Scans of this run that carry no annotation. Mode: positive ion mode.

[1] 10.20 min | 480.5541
[121.106 12],
[150.131 12],
[158.967 8],
[162.947 11],
[207.027 10],
[214.271 14],
[216.925 10],
[226.957 10],
[232.939 11],
[242.109 3],
[256.299 15],
[269.072 10],
[270.320 17],
[275.132 6],
[278.101 11],
[309.133 8],
[333.182 12],
[343.217 10],
[357.435 11],
[371.178 8],
[402.841 3],
[411.172 8],
[420.862 14],
[465.235 8],
[478.233 9],
[478.650 5],
[480.555 100]

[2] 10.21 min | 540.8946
[129.992 19],
[135.007 33],
[158.968 15],
[159.005 16],
[197.982 12],
[200.955 100],
[201.947 13],
[226.961 16],
[230.935 15],
[250.255 13],
[256.261 7],
[270.981 57],
[283.319 9],
[287.178 20],
[288.978 14],
[292.164 21],
[295.148 11],
[336.934 10],
[337.106 8],
[337.179 9],
[366.431 14],
[369.187 12],
[378.820 12],
[412.845 11],
[413.269 11],
[414.342 14],
[444.825 11],
[458.844 12],
[488.854 11],
[492.235 11],
[492.566 28],
[510.361 13],
[538.552 13],
[538.628 20],
[538.806 15],
[539.267 12]

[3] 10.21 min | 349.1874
[143.958 2],
[185.080 11],
[218.043 16],
[219.141 19],
[245.073 17],
[277.139 7],
[287.198 16],
[306.016 13],
[349.185 100]

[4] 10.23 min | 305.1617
[90.954 23],
[91.054 53],
[91.119 38],
[130.159 44],
[147.156 5],
[212.237 54],
[213.241 32],
[288.116 33],
[288.194 18],
[305.162 100]

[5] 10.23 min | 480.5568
[139.149 6],
[140.957 6],
[146.984 7],
[207.136 9],
[214.251 6],
[226.951 4],
[232.927 4],
[240.270 4],
[240.993 4],
[241.921 5],
[242.289 7],
[256.271 5],
[256.304 5],
[270.314 3],
[296.154 6],
[385.102 7],
[393.213 4],
[426.819 5],
[437.343 9],
[477.271 5],
[478.547 12],
[480.559 100]

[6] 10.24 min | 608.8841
[135.007 18],
[158.969 14],
[200.954 100],
[201.953 10],
[214.165 12],
[223.056 12],
[226.948 12],
[226.972 13],
[234.098 12],
[245.191 13],
[253.136 10],
[263.127 8],
[268.302 8],
[268.937 10],
[270.979 23],
[282.322 17],
[283.333 9],
[292.011 10],
[292.998 9],
[311.314 9],
[327.997 12],
[335.176 10],
[336.933 33],
[341.318 10],
[398.888 8],
[399.155 15],
[400.878 8],
[442.833 9],
[447.907 10],
[462.796 9],
[466.868 11],
[494.201 11],
[539.439 9],
[548.826 8],
[606.684 9],
[607.360 12]

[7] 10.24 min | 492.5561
[127.110 17],
[135.004 59],
[150.131 36],
[150.199 27],
[159.050 17],
[193.043 29],
[203.032 22],
[218.949 19],
[224.902 22],
[226.948 19],
[229.875 9],
[240.919 28],
[264.275 28],
[270.327 17],
[278.144 19],
[278.190 27],
[281.276 8],
[302.895 13],
[308.916 21],
[314.877 19],
[347.296 25],
[357.149 23],
[363.860 28],
[381.299 27],
[397.709 5],
[463.280 33],
[463.777 29],
[489.813 8],
[490.531 21],
[492.556 100]

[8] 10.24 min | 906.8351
[103.015 28],
[158.961 29],
[184.077 27],
[193.081 23],
[226.955 60],
[227.963 32],
[243.949 24],
[283.016 57],
[286.996 27],
[294.947 25],
[336.928 47],
[362.930 85],
[363.941 30],
[380.957 28],
[430.918 100],
[443.265 27],
[498.910 43],
[500.930 33],
[502.911 30],
[530.853 31],
[634.887 24],
[706.767 26],
[736.850 40],
[768.709 27],
[770.523 24],
[780.530 25],
[781.536 27],
[795.603 27],
[811.745 27],
[822.571 30],
[835.615 24],
[836.517 26],
[836.609 27],
[836.631 26],
[840.591 29],
[841.521 24]

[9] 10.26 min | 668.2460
[150.128 42],
[200.956 79],
[226.957 100],
[265.960 26],
[270.978 30],
[276.934 34],
[281.139 30],
[294.950 30],
[336.938 41],
[347.166 29],
[355.909 30],
[366.907 33],
[392.897 27],
[394.884 44],
[422.865 31],
[430.933 40],
[444.858 41],
[461.046 54],
[462.877 36],
[464.892 27],
[466.867 32],
[469.844 30],
[472.955 36],
[498.933 28],
[506.801 26],
[515.400 28],
[532.450 31],
[574.106 29],
[622.052 28],
[627.509 27],
[656.915 27],
[664.691 44],
[664.804 28],
[665.389 37],
[665.497 27],
[668.247 47]

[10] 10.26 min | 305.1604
[91.056 17],
[212.241 29],
[223.097 10],
[277.182 16],
[305.160 100]

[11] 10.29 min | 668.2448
[129.985 50],
[209.077 56],
[226.959 62],
[239.968 41],
[265.969 56],
[294.946 39],
[295.155 41],
[310.892 35],
[329.906 27],
[336.920 29],
[362.946 40],
[379.933 28],
[394.895 36],
[395.897 100],
[401.221 43],
[421.895 43],
[444.883 27],
[462.873 29],
[466.889 50],
[498.916 36],
[508.860 47],
[509.853 28],
[532.482 39],
[535.259 38],
[541.225 45],
[554.299 41],
[575.795 41],
[576.851 30],
[586.855 27],
[590.825 27],
[599.316 43],
[602.834 28],
[621.312 36],
[628.810 38],
[665.408 29],
[668.249 83]

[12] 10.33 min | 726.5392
[111.047 6],
[119.087 100],
[120.088 9],
[120.968 6],
[129.057 7],
[135.004 5],
[135.082 7],
[139.156 4],
[145.999 6],
[158.982 4],
[164.008 30],
[165.009 7],
[184.076 6],
[226.950 13],
[267.267 6],
[279.269 6],
[299.262 4],
[305.282 7],
[311.254 5],
[337.281 6],
[338.280 5],
[339.294 22],
[390.281 10],
[413.329 9],
[417.215 4],
[540.479 5],
[547.409 4],
[561.526 9],
[562.397 4],
[586.529 6],
[589.510 6],
[615.314 4],
[681.490 27],
[682.496 8],
[682.568 5],
[724.533 14]

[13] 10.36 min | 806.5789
[95.082 31],
[146.979 35],
[149.994 29],
[164.009 29],
[184.073 85],
[201.967 30],
[208.002 27],
[226.957 70],
[249.155 33],
[262.872 30],
[265.973 32],
[268.954 33],
[294.950 27],
[350.203 26],
[362.275 29],
[362.923 35],
[363.378 28],
[387.296 35],
[401.943 30],
[430.909 33],
[463.909 31],
[465.218 51],
[466.868 28],
[559.282 40],
[566.869 31],
[621.483 34],
[623.501 39],
[623.550 28],
[624.829 27],
[625.504 30],
[635.917 29],
[746.489 26],
[748.502 52],
[749.508 30],
[767.154 29],
[806.580 100]

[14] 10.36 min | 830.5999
[120.081 21],
[135.006 18],
[135.108 20],
[146.989 21],
[150.130 100],
[151.073 24],
[184.078 18],
[216.928 19],
[226.953 39],
[265.963 20],
[271.122 24],
[282.278 19],
[287.090 19],
[294.936 19],
[300.885 18],
[336.930 19],
[339.284 17],
[354.892 17],
[419.197 23],
[420.906 18],
[421.898 17],
[446.909 17],
[450.987 17],
[489.893 23],
[490.831 21],
[497.365 22],
[503.876 20],
[555.574 18],
[562.827 17],
[591.377 24],
[624.839 20],
[650.671 19],
[668.669 19],
[767.463 17],
[775.534 18],
[828.602 19]

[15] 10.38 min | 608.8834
[129.991 6],
[132.990 10],
[135.007 12],
[158.974 10],
[162.023 11],
[200.955 100],
[201.956 12],
[226.955 14],
[249.162 9],
[256.274 8],
[265.971 13],
[268.941 8],
[270.981 10],
[277.179 9],
[282.318 24],
[305.074 9],
[307.149 10],
[310.938 11],
[333.960 6],
[336.817 10],
[336.926 14],
[380.856 9],
[381.159 8],
[406.962 6],
[413.265 11],
[459.432 6],
[459.816 8],
[520.568 7],
[524.225 11],
[525.217 11],
[538.589 7],
[538.783 7],
[540.859 10],
[587.834 8],
[605.407 7],
[605.451 6]

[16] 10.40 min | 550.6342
[151.134 16],
[158.962 11],
[176.089 11],
[190.922 13],
[211.099 12],
[226.957 11],
[227.203 9],
[231.925 11],
[265.973 12],
[298.921 14],
[311.127 13],
[330.246 13],
[364.126 14],
[366.906 11],
[366.916 7],
[367.136 12],
[367.170 8],
[371.980 9],
[412.841 9],
[413.019 10],
[413.269 11],
[417.992 11],
[434.893 22],
[458.857 12],
[465.226 8],
[481.240 10],
[482.529 10],
[503.313 8],
[507.424 12],
[509.273 6],
[513.003 9],
[538.815 10],
[548.392 7],
[548.453 6],
[550.629 100]

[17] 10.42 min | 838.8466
[208.000 11],
[216.925 12],
[226.954 65],
[256.966 9],
[294.946 17],
[354.326 10],
[362.931 100],
[363.936 12],
[379.917 14],
[430.917 43],
[431.937 10],
[456.039 12],
[498.906 27],
[499.916 12],
[514.225 12],
[566.888 18],
[614.766 13],
[647.573 14],
[652.622 15],
[673.154 10],
[684.796 10],
[705.427 11],
[752.583 10],
[762.487 12],
[767.595 10],
[768.682 12],
[769.162 11],
[771.501 10],
[772.531 33],
[773.866 10],
[777.571 14],
[779.574 13],
[780.534 11],
[830.530 10],
[835.679 20],
[836.615 14]

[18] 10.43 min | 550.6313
[73.030 4],
[125.058 11],
[140.962 6],
[216.919 9],
[226.954 12],
[234.046 17],
[270.972 8],
[279.823 6],
[281.931 7],
[313.184 8],
[318.923 7],
[321.134 11],
[345.148 12],
[352.105 11],
[366.865 9],
[366.919 9],
[377.311 5],
[444.858 11],
[449.851 7],
[458.848 11],
[478.341 8],
[487.433 9],
[490.854 8],
[547.302 8],
[548.705 10],
[548.998 8],
[550.636 100]

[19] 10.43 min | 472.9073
[111.042 14],
[123.044 27],
[129.990 68],
[135.003 100],
[137.058 21],
[158.967 44],
[182.961 34],
[197.901 24],
[200.956 76],
[265.953 19],
[267.061 22],
[269.990 19],
[293.172 26],
[312.878 26],
[319.151 19],
[330.883 23],
[420.857 32],
[461.987 9],
[471.345 37]

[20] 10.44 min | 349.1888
[135.061 56],
[149.060 35],
[184.074 54],
[262.266 42],
[346.351 30],
[347.244 22],
[349.188 100]

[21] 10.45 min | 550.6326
[121.065 15],
[123.114 14],
[135.119 10],
[140.967 10],
[146.984 12],
[158.962 12],
[162.944 11],
[216.916 11],
[277.945 8],
[282.121 5],
[282.318 16],
[294.936 11],
[298.921 14],
[311.159 8],
[313.192 12],
[357.168 10],
[402.849 9],
[438.847 7],
[443.114 9],
[451.156 6],
[451.782 11],
[454.811 10],
[464.531 7],
[479.247 8],
[481.262 15],
[492.557 10],
[511.904 10],
[548.528 9],
[548.632 9],
[548.868 11],
[550.633 100]

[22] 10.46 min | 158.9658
[105.045 29],
[145.076 82],
[145.862 16],
[146.082 100],
[157.081 38]

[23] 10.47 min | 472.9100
[129.991 40],
[130.996 27],
[135.004 16],
[158.959 18],
[172.118 21],
[193.873 9],
[198.977 5],
[200.953 100],
[201.962 14],
[203.106 19],
[226.948 39],
[265.958 20],
[267.025 23],
[268.938 11],
[270.978 18],
[272.047 21],
[288.167 15],
[300.892 7],
[362.931 16],
[385.184 5],
[398.884 7],
[403.273 19],
[432.425 28],
[445.900 7],
[470.386 27],
[471.100 18],
[471.337 34]

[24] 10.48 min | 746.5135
[112.958 16],
[120.968 17],
[123.114 17],
[158.967 40],
[159.995 17],
[164.011 48],
[179.065 22],
[183.093 30],
[184.069 40],
[184.104 15],
[200.955 27],
[201.959 21],
[226.952 61],
[245.943 18],
[268.961 15],
[270.980 21],
[294.140 15],
[308.913 21],
[308.983 18],
[336.930 100],
[362.933 16],
[398.880 19],
[404.919 30],
[406.953 16],
[445.375 18],
[459.266 18],
[472.909 34],
[474.905 17],
[480.556 33],
[493.078 15],
[578.520 18],
[659.581 17],
[702.385 16],
[707.506 39],
[718.756 17],
[746.512 73]

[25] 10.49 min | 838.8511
[129.987 26],
[135.006 23],
[146.980 20],
[158.965 48],
[207.999 22],
[226.952 100],
[270.972 18],
[294.947 19],
[295.949 19],
[362.935 80],
[363.940 16],
[430.918 67],
[431.929 51],
[445.303 19],
[459.347 17],
[498.903 37],
[499.903 16],
[566.885 21],
[597.855 20],
[601.847 24],
[640.870 23],
[647.269 16],
[654.866 18],
[665.733 19],
[671.409 24],
[672.787 20],
[681.887 19],
[768.599 17],
[770.460 19],
[771.526 20],
[773.522 26],
[774.608 16],
[778.546 26],
[780.463 17],
[835.531 20],
[835.665 18]

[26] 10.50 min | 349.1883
[262.247 19],
[291.165 23],
[320.126 15],
[331.220 19],
[347.174 20],
[347.244 24],
[349.188 100]

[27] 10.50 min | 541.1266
[121.067 8],
[135.007 6],
[158.965 19],
[197.977 9],
[198.969 10],
[199.138 12],
[200.957 74],
[202.955 10],
[218.934 13],
[221.163 9],
[226.956 10],
[229.043 9],
[252.278 9],
[254.293 12],
[266.954 8],
[267.016 11],
[268.941 10],
[270.982 16],
[278.157 12],
[339.152 11],
[340.267 6],
[398.861 7],
[407.890 11],
[417.037 9],
[431.854 8],
[459.206 6],
[480.557 7],
[492.544 11],
[497.272 7],
[531.454 6],
[537.601 11],
[538.321 12],
[538.608 8],
[538.667 7],
[539.453 9],
[541.128 100]

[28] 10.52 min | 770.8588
[158.967 16],
[159.060 11],
[184.077 25],
[186.080 11],
[193.123 12],
[209.080 9],
[216.928 10],
[226.954 100],
[242.931 13],
[265.165 11],
[294.945 17],
[361.272 10],
[362.931 43],
[417.077 8],
[426.827 8],
[430.919 35],
[431.930 13],
[446.930 9],
[472.903 9],
[498.897 11],
[499.910 8],
[570.868 9],
[575.828 8],
[588.356 10],
[600.525 8],
[629.550 13],
[630.558 9],
[633.470 8],
[634.342 13],
[647.562 22],
[668.509 8],
[703.446 11],
[719.397 8],
[725.506 12],
[767.566 11],
[768.578 8]

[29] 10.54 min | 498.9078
[90.977 19],
[95.086 8],
[104.990 8],
[115.075 13],
[120.962 9],
[137.060 8],
[158.195 10],
[158.967 100],
[159.120 4],
[159.153 2],
[159.967 8],
[226.954 86],
[228.020 3],
[228.956 6],
[268.302 8],
[277.186 4],
[283.329 13],
[283.353 5],
[286.315 9],
[294.946 9],
[300.899 8],
[321.181 4],
[322.873 9],
[327.312 6],
[338.913 8],
[341.159 7],
[396.396 8],
[421.299 6],
[434.223 4],
[438.192 6],
[490.818 6],
[496.323 8],
[496.559 7],
[497.379 7]

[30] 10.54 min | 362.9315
[122.096 39],
[150.121 29],
[158.003 24],
[158.966 100],
[159.970 21],
[225.168 35],
[226.954 49],
[292.177 23],
[304.167 14],
[347.148 33]

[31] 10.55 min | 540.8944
[135.001 57],
[158.970 19],
[174.132 26],
[200.952 100],
[201.959 16],
[216.931 22],
[226.769 5],
[226.956 35],
[233.130 13],
[241.917 12],
[242.283 15],
[249.158 12],
[255.293 18],
[265.966 20],
[266.983 23],
[268.970 9],
[270.333 9],
[270.982 32],
[277.176 16],
[284.288 18],
[298.921 13],
[336.938 42],
[338.961 16],
[350.821 12],
[389.268 15],
[405.153 9],
[466.872 20],
[484.271 15],
[496.829 19],
[497.423 8],
[502.808 7],
[522.599 12],
[537.627 31],
[538.289 16],
[538.623 28],
[539.277 16]

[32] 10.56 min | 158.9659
[91.054 42],
[91.976 5],
[118.066 37],
[132.069 47],
[143.073 38],
[145.077 48],
[146.086 100],
[149.077 39],
[156.077 15]

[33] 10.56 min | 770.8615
[150.131 10],
[158.966 10],
[183.091 22],
[184.071 17],
[197.974 9],
[198.091 8],
[200.953 8],
[226.784 9],
[226.954 100],
[227.955 12],
[228.961 9],
[265.971 11],
[270.982 16],
[294.940 18],
[306.295 11],
[324.987 9],
[329.155 10],
[339.284 11],
[362.932 69],
[368.342 8],
[430.251 8],
[430.920 16],
[439.226 9],
[498.906 9],
[503.884 10],
[566.880 9],
[612.848 9],
[627.542 8],
[629.561 12],
[632.514 8],
[633.586 9],
[647.567 14],
[704.472 9],
[704.650 8],
[767.606 10],
[767.656 9]

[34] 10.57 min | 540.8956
[129.990 31],
[134.020 15],
[135.004 27],
[158.966 11],
[197.974 11],
[200.954 100],
[223.133 14],
[226.954 14],
[227.957 12],
[237.156 11],
[242.949 13],
[243.962 15],
[258.115 11],
[269.046 12],
[270.985 29],
[282.318 14],
[295.189 13],
[297.093 14],
[298.914 11],
[308.909 14],
[333.138 11],
[380.829 14],
[403.141 15],
[425.677 11],
[466.863 11],
[467.190 12],
[482.525 11],
[487.715 11],
[496.336 14],
[497.263 12],
[498.302 12],
[537.616 19],
[538.573 12],
[538.626 29],
[539.298 14],
[539.333 14]

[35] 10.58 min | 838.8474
[150.129 13],
[210.054 11],
[213.015 11],
[216.923 10],
[226.954 32],
[228.962 9],
[270.978 9],
[294.942 10],
[362.931 45],
[364.929 12],
[386.290 12],
[429.846 11],
[430.920 100],
[431.019 9],
[431.916 13],
[441.151 13],
[465.256 9],
[498.909 24],
[519.274 10],
[540.919 15],
[566.903 17],
[571.852 11],
[575.819 11],
[583.942 12],
[584.616 12],
[586.894 11],
[653.536 9],
[653.914 11],
[657.808 13],
[659.887 11],
[689.235 11],
[699.877 9],
[704.444 9],
[771.487 10],
[772.553 10],
[837.173 15]

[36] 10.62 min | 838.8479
[198.975 11],
[216.922 17],
[223.136 12],
[226.953 43],
[227.960 16],
[294.944 24],
[300.137 15],
[362.932 62],
[363.925 15],
[400.918 11],
[430.921 100],
[431.937 14],
[441.239 12],
[455.189 19],
[461.153 17],
[488.902 13],
[498.910 38],
[499.894 16],
[514.903 13],
[522.395 11],
[548.831 11],
[565.431 13],
[566.901 20],
[607.534 16],
[644.311 13],
[655.559 13],
[678.752 14],
[689.773 13],
[700.841 17],
[719.450 11],
[777.541 15],
[777.597 14],
[795.631 13],
[809.608 13],
[835.533 13],
[835.608 11]

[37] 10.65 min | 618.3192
[135.006 4],
[158.967 3],
[226.951 4],
[231.053 3],
[240.919 5],
[280.312 3],
[283.125 4],
[299.148 4],
[313.188 4],
[315.058 10],
[317.059 6],
[333.071 38],
[334.079 4],
[335.070 9],
[336.071 6],
[338.108 4],
[356.082 3],
[356.942 5],
[365.228 3],
[392.298 4],
[401.353 3],
[421.867 3],
[464.677 4],
[475.403 4],
[481.232 3],
[497.277 4],
[521.231 100],
[522.234 25],
[523.229 34],
[524.233 7],
[577.299 13],
[577.353 4],
[578.294 6],
[579.303 10],
[591.807 3],
[616.544 5]

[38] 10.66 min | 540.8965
[132.988 21],
[135.004 60],
[150.128 28],
[158.965 8],
[197.977 22],
[200.953 100],
[226.941 32],
[235.134 18],
[242.277 20],
[264.275 22],
[265.966 22],
[268.961 17],
[270.979 26],
[282.305 23],
[288.894 22],
[313.702 18],
[321.120 33],
[322.873 27],
[325.331 15],
[330.886 15],
[344.199 17],
[359.164 22],
[376.195 19],
[391.880 15],
[413.308 18],
[420.135 6],
[461.239 19],
[469.883 25],
[492.561 22],
[537.622 28],
[538.409 22],
[538.529 3],
[538.618 19],
[538.663 23]

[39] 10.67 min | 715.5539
[137.062 4],
[167.150 5],
[184.075 6],
[200.950 4],
[222.183 4],
[226.957 8],
[246.046 4],
[294.936 4],
[310.956 5],
[311.943 4],
[329.247 9],
[362.927 9],
[375.936 4],
[377.899 4],
[379.913 3],
[398.887 9],
[430.928 5],
[446.884 4],
[447.220 3],
[458.959 4],
[466.866 5],
[480.577 4],
[516.815 4],
[517.860 4],
[573.481 4],
[612.898 3],
[647.310 4],
[647.567 100],
[648.570 38],
[648.639 3],
[648.982 4],
[649.327 3],
[649.567 10],
[682.620 4],
[712.570 4],
[713.766 5]

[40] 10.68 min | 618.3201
[142.061 14],
[162.941 15],
[164.036 11],
[177.113 12],
[209.091 14],
[218.926 15],
[226.945 14],
[226.969 12],
[230.938 10],
[270.988 12],
[276.940 17],
[287.110 14],
[315.069 37],
[317.055 25],
[330.253 14],
[333.072 41],
[334.070 27],
[335.071 14],
[372.886 10],
[402.949 10],
[475.321 11],
[487.847 10],
[521.229 100],
[521.308 12],
[522.229 35],
[523.228 45],
[569.371 14],
[569.508 11],
[570.785 13],
[574.339 12],
[577.290 21],
[577.372 14],
[603.000 10],
[615.423 10],
[615.465 11],
[616.574 10]

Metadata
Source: Homo sapiens
MS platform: maXis
Material: sputum
Clinical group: cystic fibrosis
Method: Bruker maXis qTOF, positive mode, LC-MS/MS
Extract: ethyl acetate then methanol
Dataset: CF Sputum Samples Exacerbation Longitudinal
Tags: cystic fibrosis, sputum
Repository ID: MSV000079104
